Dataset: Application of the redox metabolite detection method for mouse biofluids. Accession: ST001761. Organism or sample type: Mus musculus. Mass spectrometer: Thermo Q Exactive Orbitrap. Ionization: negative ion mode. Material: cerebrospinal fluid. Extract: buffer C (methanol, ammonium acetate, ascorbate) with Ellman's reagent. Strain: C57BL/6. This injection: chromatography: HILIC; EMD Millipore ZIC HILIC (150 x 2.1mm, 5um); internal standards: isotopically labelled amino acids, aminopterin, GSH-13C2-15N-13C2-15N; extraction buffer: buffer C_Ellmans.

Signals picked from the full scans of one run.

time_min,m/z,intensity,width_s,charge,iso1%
6.31,399.961,4.1e4,4,-,-
6.31,255.989,3.9e4,4,-,-
6.31,151.051,3.6e4,9,-,-
6.31,319.048,3.5e4,7,-,-
6.33,401.057,2.0e5,36,1,12
6.33,83.014,4.7e5,28,-,-
6.33,203.083,4.2e5,13,1,9
6.33,381.970,2.4e5,7,-,-
6.33,154.058,2.3e5,12,-,-
6.33,203.020,1.9e5,6,-,-
6.33,148.044,1.5e5,9,-,-
6.33,131.024,1.2e5,39,-,-
6.33,219.015,9.7e4,7,-,-
6.33,504.986,8.3e4,6,-,-
6.33,336.057,8.2e4,9,-,-
6.33,260.002,5.1e4,6,-,-
6.33,543.019,5.1e4,6,-,-
6.33,339.057,3.6e4,7,-,-
6.35,318.932,5.3e5,6,1,7
6.36,87.009,7.9e5,33,-,-
6.36,187.072,3.1e5,10,-,-
6.36,144.030,2.2e5,12,-,-
6.36,353.975,1.8e5,9,-,-
6.36,126.020,1.3e5,9,-,-
6.36,387.821,9.9e4,7,-,-
6.36,114.020,7.8e4,20,-,-
6.36,129.014,7.4e4,6,-,-
6.36,215.838,7.3e4,9,-,-
6.36,251.017,5.9e4,4,-,-
6.36,151.001,5.8e4,29,-,-
6.36,325.018,5.6e4,11,-,-
6.36,257.030,5.4e4,6,-,-
6.36,272.002,5.0e4,4,-,-
6.36,130.999,4.4e4,11,-,-
6.36,394.923,4.3e4,4,-,-
6.36,225.186,3.8e4,9,-,-
6.36,164.056,3.8e4,17,-,-
6.36,149.034,3.7e4,7,-,-
6.36,290.991,3.6e4,7,-,-
6.36,290.979,3.5e4,6,-,-
